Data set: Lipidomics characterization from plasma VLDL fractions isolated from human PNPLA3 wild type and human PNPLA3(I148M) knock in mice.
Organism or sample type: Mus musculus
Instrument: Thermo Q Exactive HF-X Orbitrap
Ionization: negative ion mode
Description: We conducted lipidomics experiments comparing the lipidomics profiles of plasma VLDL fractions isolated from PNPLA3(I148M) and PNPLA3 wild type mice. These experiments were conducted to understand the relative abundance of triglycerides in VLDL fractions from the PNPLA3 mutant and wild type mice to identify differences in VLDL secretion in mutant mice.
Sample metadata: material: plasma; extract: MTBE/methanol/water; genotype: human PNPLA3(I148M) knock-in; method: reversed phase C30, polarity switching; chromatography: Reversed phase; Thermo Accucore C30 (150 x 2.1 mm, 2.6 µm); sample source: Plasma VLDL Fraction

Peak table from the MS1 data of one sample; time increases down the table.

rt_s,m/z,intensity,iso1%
1471,798.6069,1.6e5,-
1471,317.9656,1.3e5,-
1471,852.9638,9.4e4,-
1471,570.5169,8.5e4,-
1472,606.8488,1.0e5,-
1472,249.2138,8.5e4,-
1472,262.1238,8.5e4,-
1472,454.4352,7.7e4,-
1472,752.7226,7.1e4,-
1473,358.0863,1.0e5,-
1473,467.9479,9.6e4,-
1473,456.8977,9.4e4,-
1473,356.9811,7.3e4,-
1474,492.8562,9.0e4,-
1474,341.1082,7.4e4,-
1475,570.8901,1.2e5,-
1475,593.5895,9.1e4,-
1475,507.8764,8.0e4,-
1475,249.1497,6.9e4,-
1476,250.1589,1.1e5,-
1476,625.5770,1.0e5,-
1476,250.9642,1.0e5,-
1476,247.7959,9.7e4,-
1476,315.1424,6.9e4,-
1477,248.8287,1.2e5,-
1477,472.9360,1.0e5,-
1477,542.8548,7.4e4,-
1477,710.6504,6.8e4,-
1478,367.9069,1.0e5,-
1478,556.8711,1.0e5,-
1478,221.1543,7.2e4,-
1479,565.5568,1.2e5,-
1479,378.9184,8.8e4,-
1479,301.5245,8.2e4,-
1479,390.8703,7.5e4,-
1479,334.9976,7.2e4,-
1480,863.8437,7.8e4,-
1480,737.5813,7.7e4,-
1480,202.9177,7.4e4,-
1481,417.1741,7.1e4,-
1482,507.2075,2.0e5,-
1482,618.8668,9.4e4,-
1483,494.9704,1.1e5,-
1483,344.0909,9.4e4,-
1483,522.9101,7.9e4,-
1483,486.4235,7.9e4,-
1484,348.8697,1.2e5,-
1484,840.9459,1.1e5,-
1484,230.0412,1.1e5,-
1484,399.1503,7.7e4,-
1485,236.1055,1.0e5,-
1485,724.6897,9.5e4,-
1485,544.9672,8.6e4,-
1486,835.8122,8.5e4,-
1487,397.3689,1.4e5,-
1487,248.9369,1.3e5,-
1487,719.5874,8.8e4,-
1487,255.1094,8.4e4,-
1488,334.0265,8.4e4,-
1488,578.8689,6.4e4,-
1489,510.8820,1.1e5,-
1489,586.9032,9.8e4,-
1489,241.0945,9.2e4,-
1489,539.5050,8.9e4,-
1489,249.1497,8.4e4,-
1489,341.1582,8.1e4,-
1489,458.8941,7.6e4,-
1489,365.1349,7.0e4,-
1489,212.9104,6.2e4,-
1490,529.4720,9.1e4,-
1491,247.0939,1.1e5,-
1491,428.1015,1.1e5,-
1491,584.8407,8.2e4,-
1492,514.4545,1.2e5,-
1492,807.7806,1.2e5,-
1492,852.9640,9.4e4,-
1492,300.9760,7.5e4,-
1492,202.9177,7.3e4,-
1493,439.8884,7.8e4,-
1494,586.8380,1.0e5,-
1494,219.0982,6.4e4,-
1494,333.9383,9.5e4,-
1494,920.9526,8.5e4,-
1495,258.1213,1.0e5,-
1496,793.6300,1.1e5,-
1496,565.5568,8.6e4,-
1497,249.1180,1.2e5,-
1497,511.4737,1.1e5,-
1497,327.0924,9.0e4,-
1497,387.1637,8.5e4,-
1497,246.1210,8.3e4,-
1497,231.0486,7.8e4,-
1497,339.2004,5.9e4,-
1498,317.0968,1.6e5,-
1498,586.9035,8.8e4,-
1498,286.1159,8.6e4,-
1498,472.9360,8.0e4,-
1499,482.4664,9.4e4,-
1499,556.8715,6.9e4,-
1500,294.9532,1.2e5,-
1500,736.5860,9.6e4,-
1500,262.1237,8.5e4,-
1501,442.8947,1.3e5,-
1502,756.9451,1.2e5,-
1502,594.9636,1.1e5,-
1502,458.8945,9.7e4,-
1502,365.1349,8.3e4,-
1503,248.9492,2.2e5,-
1503,273.1205,1.2e5,-
1503,331.1129,1.1e5,-
1503,399.9599,9.4e4,-
1503,400.1087,8.3e4,-
1503,542.8550,7.6e4,-
1503,466.9443,7.6e4,-
1503,343.1737,6.8e4,-
1504,224.8530,1.9e5,-
1504,313.0465,1.2e5,-
1504,457.1667,1.2e5,-
1504,506.8720,7.8e4,-
1505,294.1792,1.1e5,-
1505,508.8940,1.1e5,-
1505,248.8278,1.0e5,-
1505,500.9064,9.7e4,-
1505,236.1056,8.6e4,-
1505,361.1485,7.3e4,-
1506,702.5878,1.1e5,-
1506,249.1178,1.0e5,-
1506,793.6298,1.0e5,-
1506,539.5055,8.8e4,-
1506,486.4232,8.0e4,-
1506,510.4980,6.7e4,-
1507,514.9215,1.1e5,-
1507,920.9533,1.0e5,-
1507,529.4725,7.2e4,-
1508,262.9895,1.2e5,-
1508,586.9035,9.5e4,-
1508,341.1585,1.3e5,-
1508,276.1036,1.3e5,-
1508,572.8876,1.2e5,-
1508,384.0835,8.5e4,-
1508,213.0990,8.4e4,-
1508,557.5010,8.3e4,-
1509,838.9481,1.5e5,-
1509,358.0867,9.6e4,-
1510,348.8698,1.3e5,-
1510,241.0946,1.2e5,-
1510,551.5416,1.0e5,-
1510,344.0909,9.7e4,-
1510,247.7959,8.6e4,-
1511,346.8721,1.5e5,-
1511,385.1344,9.7e4,-
1511,622.8617,8.9e4,-
1511,300.9758,6.8e4,-
1512,286.1162,8.7e4,-
1512,456.8978,7.3e4,-
1513,250.9642,1.0e5,-
1513,584.9066,9.0e4,-
1513,468.4510,7.8e4,-
1513,548.8829,5.8e4,-
1514,457.3887,1.7e5,-
1514,290.1109,7.8e4,-
1514,482.4663,7.7e4,-
1514,401.9260,5.0e4,-
1515,403.0930,2.2e5,-
1515,852.9643,8.1e4,-
1515,585.5349,6.7e4,-
1515,1029.8727,6.0e4,-
1515,224.8548,1.5e5,-
1515,300.0816,1.2e5,-
1515,385.9394,1.2e5,-
1515,620.8643,1.1e5,-
1515,262.9894,9.3e4,-
1516,510.8818,1.0e5,-
1516,535.9349,6.5e4,-
1517,399.9601,7.8e4,-
1518,278.1109,1.8e5,-
1518,213.0990,8.5e4,-
1518,578.8691,6.0e4,-
1519,253.0889,1.3e5,-
1519,381.1510,1.1e5,-
1519,229.1306,1.0e5,-
1519,317.1577,8.6e4,-
1519,575.8638,7.9e4,-
1519,261.1287,7.3e4,-
1519,343.1361,7.2e4,-
1520,311.0974,1.7e5,-
1520,385.1466,1.2e5,-
1520,257.1255,1.1e5,-
1520,219.1094,9.5e4,-
1520,275.1366,9.2e4,-
1520,285.9673,9.0e4,-
1520,650.8677,7.5e4,-
1520,334.8976,7.3e4,-
1520,333.9385,7.1e4,-
1521,430.9284,2.2e5,-
1521,397.1457,2.1e5,-
1521,400.9097,1.9e5,-
1521,333.1532,1.9e5,-
1521,724.8739,1.9e5,-
1521,258.1212,1.7e5,-
1521,514.8929,1.5e5,-
1521,356.1192,1.4e5,-
1521,276.1313,1.2e5,-
1521,355.1740,1.2e5,-
1521,249.0234,1.1e5,-
1521,345.1033,1.0e5,-
1521,255.1099,1.0e5,-
1521,582.8808,9.6e4,-
1521,467.9480,9.6e4,-
1521,402.8851,7.7e4,-
1521,300.1311,7.6e4,-
1522,357.1531,2.1e5,-
1522,264.9345,2.0e5,-
1522,347.1687,2.0e5,-
1522,371.1687,1.9e5,-
1522,498.9162,1.8e5,-
1522,315.1424,1.6e5,-
1522,385.1845,1.6e5,-
1522,344.1190,1.5e5,-
1522,387.1639,1.5e5,-
1522,441.1717,1.5e5,-
1522,301.1632,1.4e5,-
1522,373.1844,1.4e5,-
1522,266.9102,1.3e5,-
1522,443.2014,1.3e5,-
1522,468.8966,1.3e5,-
1522,345.1534,1.2e5,-
1522,536.8845,1.2e5,-
1522,507.8761,1.2e5,-
1522,287.1477,1.1e5,-
1522,318.1421,1.1e5,-
1522,339.1791,1.1e5,-
1522,311.1476,1.0e5,-
1522,566.9032,1.0e5,-
1522,202.9179,9.8e4,-
1522,356.1689,9.4e4,-
1522,349.1401,9.2e4,-
1522,216.1122,8.1e4,-
1522,672.8602,7.8e4,-
1522,303.1316,7.7e4,-
1522,485.1615,7.6e4,-
1522,357.1897,7.2e4,-
1522,442.1677,6.3e4,-
1522,485.2114,5.9e4,-
1522,457.2173,2.2e5,-
1522,272.1369,2.2e5,-
1522,439.8887,1.9e5,-
1522,427.2066,1.7e5,-
1522,369.1532,1.6e5,-
1522,229.9158,1.6e5,-
1522,441.1355,1.4e5,-
1522,327.1427,1.4e5,-
1522,439.2063,1.3e5,-
1522,200.9190,1.3e5,-
1522,304.1265,1.1e5,-
1522,373.1475,1.1e5,-
1522,383.1687,1.1e5,-
1522,416.1899,1.0e5,-
1522,401.1410,1.0e5,-
1522,321.1319,1.0e5,-
1522,262.1169,9.5e4,-
1522,484.1779,9.2e4,-
1522,379.1504,8.6e4,-
1522,327.1792,8.6e4,-
1522,398.1797,8.2e4,-
1522,409.1958,7.7e4,-
1522,297.1683,7.4e4,-
1522,384.1642,7.1e4,-
1522,396.8913,6.6e4,-
1522,323.1474,6.4e4,-
1523,296.1355,1.9e5,-
1523,341.1581,1.8e5,-
1523,429.1723,1.6e5,-
1523,259.1049,1.4e5,-
1523,439.1562,1.4e5,-
1523,471.2328,1.4e5,-
1523,435.8943,1.4e5,-
1523,487.2281,1.3e5,-
1523,295.0160,1.2e5,-
1523,475.8087,1.2e5,-
1523,245.0890,1.1e5,-
1523,325.1634,1.1e5,-
1523,401.1790,1.0e5,-
1523,328.9040,9.3e4,-
1523,356.9242,9.1e4,-
1523,236.1139,7.6e4,-
1523,315.1791,7.5e4,-
1523,270.1210,7.5e4,-
1523,336.9423,6.8e4,-
1523,493.8196,5.0e4,-
1524,276.9735,1.6e5,-
1524,386.1798,1.3e5,-
1524,260.9163,1.2e5,-
1524,441.2219,1.1e5,-
1524,301.1524,9.0e4,-
1525,220.8773,2.0e5,-
1525,288.9366,1.9e5,-
1525,285.9090,1.7e5,-
1525,216.8793,1.7e5,-
1525,660.7101,1.6e5,-
1525,272.9594,1.2e5,-
1525,273.0845,1.2e5,-
1525,366.9056,1.1e5,-
1526,228.9635,1.5e5,-
1526,246.9602,4.6e4,-
1527,511.7921,2.0e5,-
1527,557.8339,2.0e5,-
1527,248.9449,1.8e5,-
1527,212.9105,1.8e5,-
1527,403.0930,8.7e4,-
1527,301.5246,7.8e4,-
1528,259.9361,1.9e5,-
1529,280.9399,2.3e5,-
1529,301.8890,8.0e4,-
1529,303.8868,8.0e4,-
1529,400.1080,7.0e4,-
1529,288.1401,6.7e4,-
1529,267.0680,4.5e4,-
1531,248.7295,5.2e4,-
1532,469.7813,2.3e5,-
1532,348.8593,1.8e5,-
1532,500.7859,1.4e5,-
1532,511.7927,1.2e5,-
1532,247.9830,7.7e4,-
1532,209.9263,7.5e4,-
1532,227.8941,7.2e4,-
1534,248.9405,1.6e5,-
1537,301.1635,5.3e4,-
1538,247.7960,4.3e4,-
1539,233.1255,1.1e5,-
1539,243.0603,4.9e4,-
1539,544.8478,4.4e4,-
1540,372.9016,2.0e5,-
1540,440.8893,1.4e5,-
1540,226.9176,4.2e4,-
1541,248.9536,1.8e5,-
1542,224.8544,8.0e4,-
1544,203.0599,1.2e5,-
1549,249.0018,9.0e4,-
1549,508.8764,9.0e4,-
1549,224.8500,5.5e4,-
1550,570.8476,9.9e4,-
1550,434.8722,9.7e4,-
1552,638.8348,5.3e4,-
1553,502.8600,7.5e4,-
1554,612.8354,4.2e4,-
1556,225.8970,2.2e5,-
1556,212.9105,1.9e5,-
1556,222.8781,1.3e5,-
1556,215.8683,1.2e5,-
1556,219.8784,7.1e4,-
1560,248.9406,1.2e5,-
1561,576.8636,4.6e4,-
1562,248.9368,5.5e4,-
1563,248.9971,9.1e4,-
1565,745.6107,5.5e4,-
1567,222.8780,1.5e5,-
1567,216.8794,9.9e4,-
1567,365.8845,6.7e4,-
1568,248.9930,1.5e5,-
1569,248.9449,1.0e5,-
1570,248.7297,4.2e4,-
1572,249.0058,1.1e5,-
1575,210.8837,2.2e5,-
1575,212.8817,1.7e5,-
1575,250.9812,1.5e5,-
1575,222.8782,1.5e5,-
1575,239.9027,1.1e5,-
1575,363.8765,9.0e4,-
1575,272.8990,8.3e4,-
1575,365.8843,8.1e4,-
1575,224.8527,6.6e4,-
1576,285.9091,1.3e5,-
1576,319.8897,5.0e4,-
1580,249.0411,1.5e5,-
1584,248.9973,6.5e4,-
1589,225.8971,2.3e5,-
1589,303.9137,9.2e4,-
1589,348.8583,6.7e4,-
1589,209.9264,4.7e4,-
1589,246.8525,4.6e4,-
1593,248.8977,2.0e5,-
1598,224.8513,5.8e4,-
1602,249.0031,1.2e5,-
1605,248.9405,1.1e5,-
1606,209.9264,2.0e5,-
1606,246.8526,1.9e5,-
1606,248.8500,1.9e5,-
1606,285.9088,1.6e5,-
1606,247.9831,1.4e5,-
1606,250.8475,1.2e5,-
1606,324.8690,1.1e5,-
1606,227.9063,1.1e5,-
1606,256.8810,9.9e4,-
1606,239.9029,8.6e4,-
1606,326.8657,8.5e4,-
1606,258.8780,8.5e4,-
1606,275.8797,6.0e4,-
1606,371.9017,4.9e4,-
1606,260.8769,4.6e4,-
